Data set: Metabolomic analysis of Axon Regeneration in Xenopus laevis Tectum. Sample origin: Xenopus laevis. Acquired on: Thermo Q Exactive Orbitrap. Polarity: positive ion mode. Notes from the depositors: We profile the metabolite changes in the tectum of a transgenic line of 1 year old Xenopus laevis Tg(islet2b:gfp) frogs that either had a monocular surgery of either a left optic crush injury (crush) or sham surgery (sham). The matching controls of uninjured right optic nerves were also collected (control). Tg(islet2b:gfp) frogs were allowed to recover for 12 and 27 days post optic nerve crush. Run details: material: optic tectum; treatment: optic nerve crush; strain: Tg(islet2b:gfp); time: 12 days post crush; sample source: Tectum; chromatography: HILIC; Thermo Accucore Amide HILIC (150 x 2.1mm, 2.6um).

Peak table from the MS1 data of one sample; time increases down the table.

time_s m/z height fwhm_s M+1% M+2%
55 563.3539 1.1e5 6 - -
55 635.4111 1.0e5 7 - -
55 773.4427 1.0e5 6 - -
55 621.3956 1.0e5 6 - -
55 169.1695 1.0e5 13 - -
56 468.3881 6.0e5 9 - -
56 473.2632 5.7e5 9 28 -
56 438.3776 5.5e5 9 - -
56 493.3122 5.5e5 9 27 -
56 337.1453 5.0e5 10 - -
56 461.2713 4.3e5 10 - -
56 527.2731 4.1e5 9 27 -
56 410.3463 4.0e5 8 - -
56 415.3018 3.9e5 9 21 -
56 437.2344 3.9e5 10 - -
56 459.3277 3.9e5 8 - -
56 487.3590 3.9e5 9 - -
56 537.3382 3.7e5 8 - -
56 473.3434 3.6e5 8 38 -
56 581.3642 3.4e5 8 33 -
56 483.2469 3.0e5 8 - -
56 444.3301 2.8e5 8 - -
56 571.2991 2.8e5 10 - -
56 380.3358 2.7e5 9 - -
56 445.3120 2.6e5 7 20 -
56 698.5331 2.6e5 5 44 -
56 680.4783 2.6e5 9 - -
56 531.3852 2.6e5 7 - -
56 575.4109 2.5e5 5 - -
56 517.3695 2.5e5 8 - -
56 659.5814 2.4e5 9 44 -
56 625.3904 2.3e5 5 28 -
56 481.2605 2.3e5 10 22 -
56 721.5042 2.1e5 5 - -
56 571.4590 2.1e5 5 - -
56 567.3469 1.8e5 4 - -
56 374.3405 1.7e5 10 - -
56 513.4176 1.7e5 5 - -
56 100.1123 1.7e5 5 - -
56 328.2318 1.6e5 4 - -
56 525.2863 1.6e5 4 - -
56 268.2110 1.6e5 9 - -
56 400.3043 1.6e5 4 - -
56 527.3099 1.6e5 10 - -
56 352.3046 1.6e5 8 - -
56 547.3796 1.5e5 5 19 -
56 489.3600 1.5e5 9 - -
56 285.3272 1.5e5 8 - -
56 299.3050 1.5e5 8 - -
56 452.3932 1.4e5 8 - -
56 438.1955 1.4e5 8 - -
56 389.2561 1.4e5 9 - -
56 312.3615 1.4e5 8 - -
56 703.3774 1.3e5 8 - -
56 466.4089 1.2e5 8 - -
56 457.3021 1.2e5 12 - -
56 71.0820 1.2e5 8 - -
56 656.3922 1.2e5 5 - -
56 477.3084 1.2e5 9 - -
56 425.3652 1.1e5 8 - -
56 284.2058 1.1e5 10 - -
56 546.3980 1.1e5 4 - -
56 206.0780 1.1e5 9 - -
56 265.0786 1.0e5 8 - -
56 435.3145 1.0e5 10 - -
56 659.5109 9.8e4 7 - -
56 946.7743 9.4e4 10 - -
56 584.4713 9.4e4 9 - -
63 95.0607 3.0e5 3 - -
65 277.1042 1.3e6 4 - -
65 219.0946 1.3e6 4 - -
65 119.1179 1.3e6 4 - -
65 512.4144 1.3e6 4 27 -
65 409.1825 1.3e6 3 - -
65 228.2682 1.3e6 4 15 -
65 125.1073 1.2e6 4 - -
65 476.3054 1.2e6 4 15 -
65 318.2784 1.2e6 4 18 -
65 132.1018 1.2e6 4 - -
65 438.3778 1.2e6 4 31 -
65 526.4300 1.2e6 4 36 -
65 393.2084 1.2e6 4 16 -
65 299.1205 1.2e6 4 23 -
65 399.2497 1.2e6 4 23 -
65 488.3565 1.1e6 4 32 -
65 566.3439 1.1e6 4 23 28
65 454.3725 1.1e6 4 25 -
65 498.3986 1.1e6 4 32 -
65 312.2889 1.1e6 4 - -
65 141.1384 1.1e6 4 - -
65 493.3124 1.1e6 4 26 -
65 597.3385 1.1e6 4 34 -
65 116.1071 1.1e6 3 - -
65 443.3332 1.1e6 4 - -
65 553.3124 1.1e6 4 29 -
65 314.3045 1.1e6 4 19 -
65 326.3773 1.0e6 4 22 -
65 610.3700 1.0e6 4 38 32
65 79.9902 1.0e6 3 - -
65 123.0552 1.0e6 4 - -
65 208.1175 1.0e6 4 - -
65 296.2941 1.0e6 4 - -
65 453.2085 9.9e5 4 22 -
65 473.2634 9.8e5 4 26 -
65 664.4613 9.8e5 4 32 -
65 424.3621 9.6e5 4 19 -
65 484.3830 9.5e5 4 21 -
65 556.4403 9.5e5 4 37 -
65 88.1125 9.4e5 3 - -
65 542.4248 9.4e5 4 28 -
65 654.3961 9.3e5 4 28 25
65 415.3019 9.3e5 4 - -
65 273.1666 9.1e5 4 - -
65 570.4560 9.1e5 4 40 -
65 337.1454 9.1e5 4 20 22
65 348.3252 9.0e5 4 24 27
65 641.3647 9.0e5 4 - -
65 173.1070 8.9e5 4 - -
65 301.0745 8.8e5 5 - -
65 394.3518 8.8e5 4 - -
65 429.3176 8.7e5 4 - -
65 440.3570 8.6e5 4 28 -
65 139.1227 8.6e5 4 - -
65 487.3593 8.5e5 4 - -
65 459.3280 8.5e5 4 28 -
65 522.3179 8.4e5 4 34 29
65 528.4093 8.4e5 4 - -
65 212.1487 8.4e5 3 - -
65 410.3466 8.3e5 4 24 -
65 473.3436 8.2e5 4 - -
65 708.4874 7.9e5 4 47 -
65 631.2996 7.9e5 3 24 50
65 414.2143 7.8e5 4 - -
65 614.4822 7.8e5 4 32 -
65 146.9801 7.7e5 3 - -
65 479.3580 7.6e5 4 - -
65 587.2733 7.6e5 4 42 35
65 449.2862 7.5e5 4 24 -
65 477.3425 7.5e5 4 - -
65 242.2836 7.4e5 4 - -
65 270.2785 7.3e5 4 - -
65 537.3384 7.3e5 4 34 -
65 600.4666 7.3e5 4 34 -
65 90.9770 7.3e5 4 - -
65 520.3314 7.3e5 4 - -
65 396.3310 7.2e5 4 - -
65 342.1010 7.2e5 4 - -
65 155.1442 7.1e5 4 - -
65 342.3358 7.0e5 3 - -
65 195.1223 7.0e5 3 - -
65 698.4223 7.0e5 4 30 30
65 324.1503 6.8e5 4 24 -
65 313.3204 6.8e5 4 - -
65 543.2473 6.7e5 3 - -
65 516.2943 6.7e5 4 - -
65 401.2865 6.7e5 4 - -
65 434.3115 6.7e5 4 - -
65 231.1268 6.6e5 4 - -
65 437.2347 6.6e5 4 - -
65 444.3304 6.5e5 4 31 -
65 497.2345 6.5e5 3 - -
65 527.2733 6.5e5 4 37 35
65 509.2863 6.4e5 4 - -
65 445.3124 6.3e5 4 - -
65 399.3072 6.3e5 4 - -
65 153.1384 6.1e5 4 - -
65 380.3360 6.0e5 4 - -
65 675.3257 6.0e5 3 44 -
65 140.0679 5.9e5 5 - -
65 268.2111 5.9e5 4 - -
65 366.2912 5.8e5 4 - -
65 581.3646 5.8e5 4 50 -
65 483.2472 5.7e5 4 - -
65 233.0781 5.7e5 4 - -
65 503.3332 5.6e5 3 - -
65 572.4353 5.6e5 4 - -
65 220.0898 5.5e5 4 - -
65 685.3909 5.5e5 3 - -
65 517.3699 5.4e5 4 31 -
65 547.2789 5.4e5 4 - -
65 366.3205 5.4e5 4 - -
65 531.3855 5.3e5 4 - -
65 577.3701 5.3e5 4 - -
65 429.3715 5.3e5 4 - -
65 644.4926 5.2e5 4 42 -
65 285.2894 5.2e5 4 - -
65 533.3440 5.2e5 5 - -
65 547.3592 5.2e5 3 - -
65 867.5236 5.2e5 4 54 -
65 330.3147 5.1e5 4 - -
65 461.3475 5.1e5 4 32 -
65 164.0398 5.1e5 5 - -
65 299.3051 5.1e5 4 - -
65 271.2737 5.1e5 4 - -
65 586.4509 5.1e5 4 34 -
65 489.3385 5.0e5 4 - -
65 338.2599 5.0e5 4 - -
65 478.2918 4.9e5 4 39 -
65 285.3274 4.8e5 4 - -
65 519.3281 4.8e5 4 - -
